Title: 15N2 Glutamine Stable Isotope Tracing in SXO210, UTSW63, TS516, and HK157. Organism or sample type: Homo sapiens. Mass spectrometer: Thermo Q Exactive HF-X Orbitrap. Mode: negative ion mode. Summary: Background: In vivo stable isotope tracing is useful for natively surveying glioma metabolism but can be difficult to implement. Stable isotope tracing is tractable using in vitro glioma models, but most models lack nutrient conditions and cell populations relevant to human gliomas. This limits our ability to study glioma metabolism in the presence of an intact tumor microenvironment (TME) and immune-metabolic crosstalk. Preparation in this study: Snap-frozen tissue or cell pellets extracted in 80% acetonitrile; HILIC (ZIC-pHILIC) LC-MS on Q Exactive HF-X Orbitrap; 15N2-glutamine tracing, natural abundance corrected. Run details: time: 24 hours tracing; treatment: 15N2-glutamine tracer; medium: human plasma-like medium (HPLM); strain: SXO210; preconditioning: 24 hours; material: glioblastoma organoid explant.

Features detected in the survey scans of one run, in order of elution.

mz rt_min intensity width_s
727.529 1.30 3.0e5 12
872.601 1.30 2.9e5 16
113.061 1.30 2.8e5 19
118.992 1.30 2.8e5 25
559.304 1.30 2.7e5 24
192.115 1.30 2.7e5 14
85.173 1.30 2.6e5 17
113.024 1.30 2.1e5 8
169.087 1.30 1.9e5 7
193.090 1.32 8.4e5 10
299.259 1.32 6.7e5 16
235.134 1.32 5.0e5 9
239.092 1.32 4.9e5 10
257.176 1.32 4.3e5 12
99.045 1.32 2.3e5 15
147.030 1.32 1.8e5 5
557.289 1.33 7.1e5 20
754.566 1.33 5.5e5 23
795.554 1.33 4.1e5 28
182.964 1.33 3.5e5 33
125.900 1.33 3.3e5 22
96.009 1.33 3.3e5 29
136.942 1.33 3.0e5 56
170.028 1.33 2.3e5 7
531.273 1.35 6.7e5 23
243.196 1.35 6.6e5 15
728.561 1.35 5.1e5 25
156.895 1.35 2.6e5 48
329.152 1.35 2.2e5 8
738.346 1.35 2.2e5 12
185.082 1.35 2.1e5 20
313.238 1.35 2.1e5 16
96.960 1.37 5.2e5 33
135.915 1.37 3.8e5 85
111.937 1.37 3.0e5 69
167.038 1.37 2.7e5 14
223.064 1.37 2.3e5 9
701.532 1.37 2.2e5 25
164.895 1.37 2.1e5 14
297.147 1.39 1.0e6 14
136.948 1.39 9.5e5 156
255.307 1.39 9.4e5 7
433.332 1.39 4.3e5 28
135.045 1.39 3.6e5 14
283.276 1.39 3.1e5 16
641.427 1.39 2.6e5 6
768.312 1.39 2.4e5 8
341.160 1.39 1.9e5 11
254.249 1.39 1.6e5 6
271.228 1.41 8.8e5 26
185.154 1.41 8.7e5 14
533.288 1.41 8.1e5 22
225.252 1.41 5.3e5 19
511.304 1.41 5.1e5 15
695.465 1.41 2.2e5 16
645.506 1.41 1.7e5 25
152.035 1.43 4.0e5 11
714.508 1.43 3.1e5 18
183.005 1.43 2.9e5 7
99.009 1.43 2.5e5 12
227.165 1.43 2.1e5 15
283.177 1.45 4.3e5 17
151.040 1.45 4.2e5 15
183.139 1.45 2.2e5 14
116.035 1.47 1.7e5 10
204.904 1.47 1.7e5 7
474.286 1.49 2.7e5 9
110.025 1.49 2.2e5 14
213.149 1.50 6.3e5 12
791.592 1.50 5.7e5 39
841.502 1.50 2.7e5 6
687.545 1.52 3.0e5 20
86.025 1.52 2.6e5 32
869.533 1.52 2.0e5 7
273.134 1.52 1.8e5 10
817.503 1.54 4.2e5 11
169.123 1.54 3.9e5 17
899.602 1.54 2.8e5 12
787.598 1.54 2.2e5 31
145.051 1.54 1.4e5 10
761.582 1.56 8.3e5 44
763.561 1.56 6.8e5 26
866.593 1.56 5.8e5 18
832.514 1.56 5.8e5 17
616.471 1.56 5.4e5 39
98.508 1.56 4.5e5 17
820.550 1.56 4.4e5 20
895.571 1.56 3.8e5 18
642.487 1.56 3.5e5 26
907.534 1.56 3.2e5 18
80.965 1.56 3.1e5 36
92.951 1.56 2.9e5 23
277.184 1.56 2.4e5 8
867.540 1.56 2.3e5 14
535.304 1.56 2.2e5 11
98.397 1.56 2.2e5 7
725.513 1.56 2.0e5 29
871.534 1.56 2.0e5 15
843.539 1.56 1.8e5 17
98.396 1.58 9.6e5 17
249.032 1.58 8.9e5 9
789.613 1.58 6.2e5 37
253.144 1.58 5.4e5 23
483.273 1.58 5.2e5 16
825.585 1.58 4.6e5 20
209.155 1.58 3.8e5 16
826.561 1.58 3.8e5 22
284.260 1.58 3.5e5 9
93.175 1.58 3.4e5 23
257.155 1.58 3.3e5 23
135.916 1.58 3.2e5 47
236.078 1.58 2.6e5 15
98.620 1.58 2.5e5 18
325.191 1.58 2.4e5 10
327.191 1.58 2.4e5 15
505.257 1.58 1.9e5 12
481.257 1.58 1.8e5 11
117.056 1.58 1.8e5 18
898.590 1.58 1.4e5 12
701.561 1.58 1.3e5 12
131.035 1.60 2.4e5 42
747.498 1.60 2.0e5 23
76.971 1.60 1.9e5 10
337.184 1.60 1.8e5 7
199.043 1.62 2.6e5 7
823.569 1.62 1.8e5 15
605.372 1.62 1.7e5 9
93.063 1.62 1.4e5 15
897.586 1.64 2.8e5 18
592.364 1.64 2.5e5 18
241.144 1.64 2.3e5 56
113.024 1.64 2.1e5 17
129.019 1.64 1.8e5 7
824.581 1.66 5.7e5 24
193.100 1.66 5.3e5 7
881.519 1.66 5.1e5 18
90.061 1.66 5.0e5 23
225.255 1.66 4.7e5 27
794.533 1.66 3.3e5 18
890.577 1.66 3.0e5 8
167.023 1.66 2.1e5 23
294.244 1.66 1.9e5 11
144.992 1.67 3.2e5 22
90.172 1.67 2.0e5 26
833.518 1.69 9.3e5 20
842.593 1.69 8.0e5 29
796.550 1.69 7.8e5 24
92.727 1.69 5.1e5 22
169.087 1.69 3.9e5 10
768.552 1.69 3.5e5 19
594.881 1.69 3.3e5 20
821.554 1.69 3.1e5 12
772.550 1.69 2.9e5 15
774.529 1.69 2.6e5 18
592.866 1.69 2.3e5 18
90.396 1.69 2.1e5 17
617.475 1.69 1.7e5 6
155.108 1.69 1.2e5 12
841.580 1.71 8.3e5 33
87.618 1.71 7.8e5 23
201.113 1.71 6.9e5 11
808.514 1.71 6.4e5 22
90.285 1.71 5.0e5 22
784.514 1.71 4.2e5 20
807.503 1.71 3.7e5 20
135.975 1.71 3.5e5 62
283.354 1.71 3.3e5 31
824.546 1.71 3.1e5 23
87.729 1.71 3.0e5 19
92.839 1.71 3.0e5 24
882.523 1.71 2.9e5 20
870.622 1.71 2.0e5 23
165.015 1.71 1.9e5 12
285.207 1.71 1.8e5 14
135.947 1.71 1.8e5 15
93.287 1.71 1.7e5 19
87.394 1.71 1.6e5 20
87.619 1.71 1.6e5 15
593.372 1.73 5.0e5 18
199.134 1.73 3.3e5 19
802.560 1.75 2.3e5 23
769.558 1.77 2.5e5 12
171.981 1.77 2.4e5 6
225.080 1.77 2.2e5 11
237.044 1.77 1.2e5 6
143.071 1.79 5.2e5 18
593.873 1.79 3.3e5 22
231.124 1.79 1.8e5 7
191.108 1.79 1.7e5 12
775.532 1.79 1.5e5 11
765.568 1.79 1.5e5 11
168.999 1.79 1.4e5 14
117.929 1.79 1.4e5 8
827.564 1.79 1.2e5 9
761.517 1.81 5.2e5 24
220.101 1.81 4.6e5 9
172.991 1.81 3.4e5 8
154.063 1.81 2.8e5 11
167.071 1.81 2.1e5 9
671.465 1.81 2.1e5 15
379.216 1.81 2.1e5 34
273.134 1.81 1.5e5 6
122.024 1.81 1.3e5 7
150.989 1.81 1.2e5 6
594.379 1.83 4.2e5 16
249.113 1.83 2.9e5 11
242.985 1.83 2.3e5 231
74.025 1.83 1.9e5 14
255.066 1.83 1.8e5 6
259.118 1.83 1.7e5 10
715.576 1.85 1.9e5 8
325.667 1.85 1.5e5 6
177.092 1.86 4.9e5 11
76.971 1.86 1.6e5 14
701.561 1.86 1.4e5 10
351.033 1.88 2.3e5 10
158.871 1.88 1.4e5 11
165.979 1.90 2.4e5 7
151.040 1.90 2.0e5 6
129.019 1.90 1.8e5 7
166.040 1.90 1.6e5 15
127.015 1.90 1.2e5 8
729.563 1.90 1.0e5 11
173.118 1.92 7.2e5 8
211.097 1.92 3.8e5 10
282.207 1.92 2.6e5 29
134.007 1.92 2.4e5 6
849.606 1.92 2.0e5 23
227.129 1.92 1.8e5 17
113.061 1.92 1.6e5 18
732.495 1.92 1.5e5 11
86.025 1.92 1.3e5 23
185.118 1.94 6.1e5 17
819.519 1.94 5.7e5 11
378.140 1.94 5.6e5 10
141.092 1.94 3.9e5 12
644.503 1.94 3.9e5 17
486.380 1.94 3.6e5 28
768.551 1.94 3.5e5 28
630.387 1.94 3.3e5 15
132.868 1.94 3.0e5 22
667.190 1.94 3.0e5 5
461.266 1.94 2.7e5 15
701.512 1.94 2.6e5 34
334.089 1.94 2.5e5 10
95.917 1.94 2.4e5 6
792.596 1.94 2.2e5 26
617.474 1.94 2.0e5 11
369.068 1.94 2.0e5 9
460.328 1.94 1.9e5 10
422.230 1.94 1.6e5 8
300.490 1.94 1.6e5 23
341.206 1.94 1.2e5 9
117.034 1.96 1.0e6 10
171.060 1.96 4.3e5 10
125.900 1.96 3.2e5 33
197.049 1.96 3.1e5 10
488.359 1.96 2.7e5 7
239.092 1.96 2.1e5 32
486.343 1.96 2.0e5 11
292.086 1.96 2.0e5 8
84.991 1.96 1.9e5 15
865.502 1.96 1.8e5 8
199.097 1.96 1.6e5 10
270.207 1.98 6.0e5 14
74.007 1.98 5.8e5 6
168.103 1.98 4.7e5 9
473.282 1.98 3.8e5 10
293.179 1.98 3.4e5 11
175.097 1.98 3.3e5 9
795.518 1.98 3.0e5 12
193.048 1.98 2.7e5 6
158.061 1.98 2.6e5 9
229.108 1.98 2.1e5 10
197.082 1.98 1.7e5 10
189.113 1.98 1.2e5 7
129.092 2.00 8.8e5 9
151.043 2.00 3.7e5 5
769.503 2.00 3.1e5 17
821.535 2.00 3.0e5 8
817.502 2.00 2.7e5 16
841.502 2.00 1.8e5 7
208.011 2.00 1.8e5 6
435.957 2.00 1.5e5 9
165.068 2.02 1.0e6 7
329.190 2.02 6.8e5 14
78.967 2.02 2.3e5 17
797.533 2.02 2.2e5 7
429.079 2.02 1.5e5 9
217.072 2.03 6.2e5 19
333.207 2.03 3.5e5 23
582.341 2.03 3.0e5 27
94.983 2.03 2.9e5 7
147.946 2.03 2.6e5 35
279.163 2.03 2.5e5 10
272.187 2.03 2.3e5 14
581.366 2.03 2.2e5 28
192.000 2.03 2.2e5 9
312.291 2.05 5.6e5 14
187.097 2.05 5.4e5 31
484.364 2.05 3.0e5 27
79.957 2.05 2.7e5 8
206.956 2.05 2.3e5 6
367.358 2.05 2.2e5 10
217.144 2.05 2.0e5 10
284.260 2.05 1.7e5 18
337.311 2.05 1.6e5 18
158.127 2.05 1.6e5 12
215.092 2.07 4.5e5 16
105.000 2.07 3.2e5 24
584.357 2.07 2.7e5 26
213.113 2.07 2.1e5 22
282.280 2.07 2.0e5 8
330.252 2.07 1.9e5 19
118.992 2.07 1.7e5 51
791.556 2.07 1.7e5 7
185.082 2.09 2.7e5 31
458.349 2.09 2.6e5 26
283.354 2.09 2.5e5 15
350.306 2.09 2.3e5 7
283.177 2.09 2.2e5 17
218.986 2.09 1.9e5 31
297.134 2.09 1.7e5 8
122.023 2.09 1.5e5 24
93.034 2.11 7.1e5 10
580.362 2.11 7.0e5 24
358.187 2.11 6.8e5 15
200.002 2.11 5.5e5 9
492.346 2.11 3.0e5 20
528.309 2.11 2.4e5 19
359.295 2.11 2.4e5 17
284.096 2.11 2.2e5 12
201.149 2.11 2.1e5 11
129.028 2.11 2.0e5 10
269.103 2.11 2.0e5 16
379.252 2.11 1.9e5 10
305.240 2.11 1.8e5 8
155.036 2.11 1.7e5 25
225.113 2.11 1.6e5 8
843.559 2.11 1.3e5 9
225.255 2.13 5.4e5 27
582.378 2.13 3.7e5 29
508.341 2.13 2.4e5 19
199.061 2.13 2.2e5 16
173.949 2.13 2.0e5 20
157.006 2.13 1.5e5 18
819.559 2.13 1.1e5 10
190.948 2.15 6.7e5 8
88.004 2.15 4.8e5 24
177.055 2.15 4.1e5 11
262.095 2.15 3.9e5 15
256.192 2.15 3.7e5 10
155.071 2.15 3.5e5 8
270.171 2.15 3.2e5 9
506.325 2.15 3.0e5 22
308.115 2.15 2.1e5 11
308.154 2.15 2.0e5 8
186.113 2.15 2.0e5 22
140.986 2.15 1.8e5 29
466.320 2.15 1.7e5 12
763.511 2.15 1.6e5 8
251.201 2.15 1.4e5 17
137.970 2.15 1.2e5 32
191.071 2.15 1.1e5 8
185.045 2.17 6.3e5 9
228.205 2.17 4.5e5 18
255.589 2.17 4.5e5 12
210.064 2.17 2.6e5 17
197.082 2.17 1.5e5 11
227.129 2.17 1.4e5 5
154.087 2.19 4.0e5 9
255.225 2.19 3.1e5 19
240.160 2.19 2.5e5 14
229.134 2.19 1.7e5 7
270.252 2.19 1.4e5 10
307.112 2.20 8.4e5 16
556.326 2.20 8.4e5 14
524.278 2.20 4.9e5 17
313.099 2.20 4.9e5 15
502.294 2.20 3.6e5 12
154.063 2.20 3.4e5 14
181.992 2.20 3.0e5 9
320.135 2.20 2.9e5 15
179.035 2.20 2.5e5 8
437.267 2.20 2.5e5 35
227.092 2.20 2.0e5 12
203.129 2.20 1.9e5 11
269.139 2.20 1.2e5 10
99.045 2.20 1.1e5 47
409.236 2.22 7.4e5 17
351.185 2.22 5.2e5 17
237.124 2.22 4.6e5 15
110.025 2.22 4.5e5 9
459.166 2.22 4.3e5 15
497.167 2.22 3.9e5 11
149.905 2.22 3.5e5 12
163.076 2.22 3.3e5 9
258.171 2.22 3.0e5 11
169.087 2.22 2.7e5 22
530.302 2.22 2.6e5 14
